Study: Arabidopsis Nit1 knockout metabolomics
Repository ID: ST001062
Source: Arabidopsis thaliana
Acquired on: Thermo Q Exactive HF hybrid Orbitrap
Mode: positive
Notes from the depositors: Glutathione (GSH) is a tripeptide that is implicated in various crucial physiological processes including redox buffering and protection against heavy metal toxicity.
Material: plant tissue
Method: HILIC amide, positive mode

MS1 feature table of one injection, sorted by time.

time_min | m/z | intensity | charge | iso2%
8.39 | 117.055 | 3.5e6 | - | -
8.39 | 347.157 | 3.3e6 | 1 | -
8.39 | 64.031 | 2.5e6 | - | -
8.39 | 337.111 | 1.8e6 | - | -
8.39 | 257.127 | 1.7e6 | - | -
8.39 | 547.217 | 1.6e6 | 1 | -
8.39 | 64.032 | 1.5e6 | - | -
8.39 | 228.054 | 1.3e6 | - | -
8.40 | 166.053 | 9.0e6 | - | -
8.40 | 175.072 | 1.3e6 | - | -
8.41 | 141.001 | 1.9e6 | - | -
8.41 | 150.076 | 1.5e6 | - | -
8.41 | 601.261 | 1.4e6 | 1 | -
8.41 | 462.107 | 1.2e6 | - | -
8.41 | 100.076 | 7.9e6 | - | -
8.41 | 730.167 | 1.9e6 | 1 | -
8.42 | 173.092 | 6.0e6 | 1 | -
8.42 | 128.071 | 3.4e6 | 1 | -
8.42 | 370.098 | 2.1e6 | - | -
8.43 | 192.100 | 2.5e6 | - | -
8.43 | 238.092 | 1.2e6 | - | -
8.44 | 128.118 | 9.8e6 | 1 | -
8.44 | 146.142 | 8.1e6 | 1 | -
8.44 | 114.103 | 2.9e6 | - | -
8.44 | 72.081 | 2.6e6 | - | -
8.44 | 74.071 | 1.5e6 | - | -
8.45 | 158.027 | 4.8e6 | - | -
8.46 | 180.069 | 6.5e6 | - | -
8.46 | 187.108 | 4.5e6 | - | -
8.46 | 192.087 | 3.9e6 | - | -
8.46 | 278.117 | 2.0e6 | - | -
8.46 | 439.219 | 1.2e6 | - | -
8.46 | 402.248 | 4.6e6 | - | -
8.46 | 280.093 | 4.0e6 | - | -
8.46 | 185.032 | 2.0e6 | - | -
8.47 | 296.066 | 5.3e6 | - | -
8.48 | 125.000 | 6.2e6 | - | -
8.48 | 256.971 | 3.5e6 | - | -
8.48 | 253.116 | 4.2e6 | - | -
8.48 | 263.253 | 3.7e6 | - | -
8.48 | 64.777 | 2.8e6 | - | -
8.48 | 64.778 | 1.8e6 | - | -
8.48 | 455.192 | 1.8e6 | - | -
8.48 | 128.801 | 1.3e6 | - | -
8.49 | 184.073 | 5.6e6 | - | -
8.49 | 130.043 | 4.6e6 | - | -
8.50 | 125.000 | 6.5e6 | - | -
8.50 | 259.257 | 2.5e6 | - | -
8.50 | 171.077 | 6.8e6 | - | -
8.50 | 261.118 | 3.1e6 | - | -
8.50 | 98.984 | 2.9e6 | - | -
8.50 | 146.589 | 2.8e6 | - | -
8.51 | 144.921 | 4.0e6 | - | -
8.51 | 253.121 | 3.1e6 | - | -
8.51 | 263.248 | 2.7e6 | - | -
8.52 | 169.058 | 2.9e6 | - | -
8.52 | 293.146 | 9.4e6 | - | -
8.52 | 135.081 | 7.2e6 | - | -
8.52 | 131.047 | 6.2e6 | - | -
8.52 | 146.587 | 5.7e6 | - | -
8.52 | 147.568 | 5.6e6 | - | -
8.52 | 129.643 | 2.4e6 | - | -
8.52 | 130.459 | 2.3e6 | - | -
8.52 | 151.102 | 1.9e6 | - | -
8.53 | 102.055 | 8.4e6 | - | -
8.53 | 129.066 | 4.9e6 | - | -
8.53 | 149.280 | 4.0e6 | - | -
8.53 | 125.000 | 2.8e6 | - | -
8.53 | 360.142 | 2.1e6 | - | -
8.53 | 128.256 | 1.9e6 | - | -
8.53 | 131.880 | 1.8e6 | - | -
8.54 | 344.091 | 7.3e6 | - | -
8.54 | 356.119 | 4.8e6 | - | -
8.54 | 485.162 | 4.6e6 | - | -
8.54 | 177.040 | 3.4e6 | - | -
8.55 | 130.078 | 2.0e6 | - | -
8.55 | 232.120 | 1.3e6 | - | -
8.55 | 85.029 | 1.3e6 | - | -
8.55 | 323.131 | 7.1e6 | - | -
8.55 | 130.045 | 5.7e6 | - | -
8.56 | 278.117 | 5.5e6 | - | -
8.56 | 353.117 | 2.9e6 | - | -
8.56 | 178.059 | 2.7e6 | - | -
8.56 | 156.150 | 1.5e6 | - | -
8.56 | 74.024 | 1.5e6 | - | -
8.57 | 117.030 | 6.4e6 | - | -
8.57 | 258.218 | 5.1e6 | - | -
8.57 | 147.087 | 4.5e6 | - | -
8.57 | 230.187 | 1.5e6 | - | -
8.57 | 212.176 | 1.5e6 | - | -
8.58 | 261.108 | 1.8e6 | - | -
8.58 | 107.047 | 1.3e6 | - | -
8.58 | 219.098 | 8.4e6 | 1 | -
8.58 | 244.130 | 4.7e6 | - | -
8.58 | 215.018 | 2.9e6 | - | -
8.58 | 280.139 | 2.5e6 | - | -
8.58 | 457.112 | 2.4e6 | - | -
8.58 | 83.060 | 2.3e6 | - | -
8.59 | 346.125 | 3.2e6 | - | -
8.59 | 199.044 | 3.0e6 | - | -
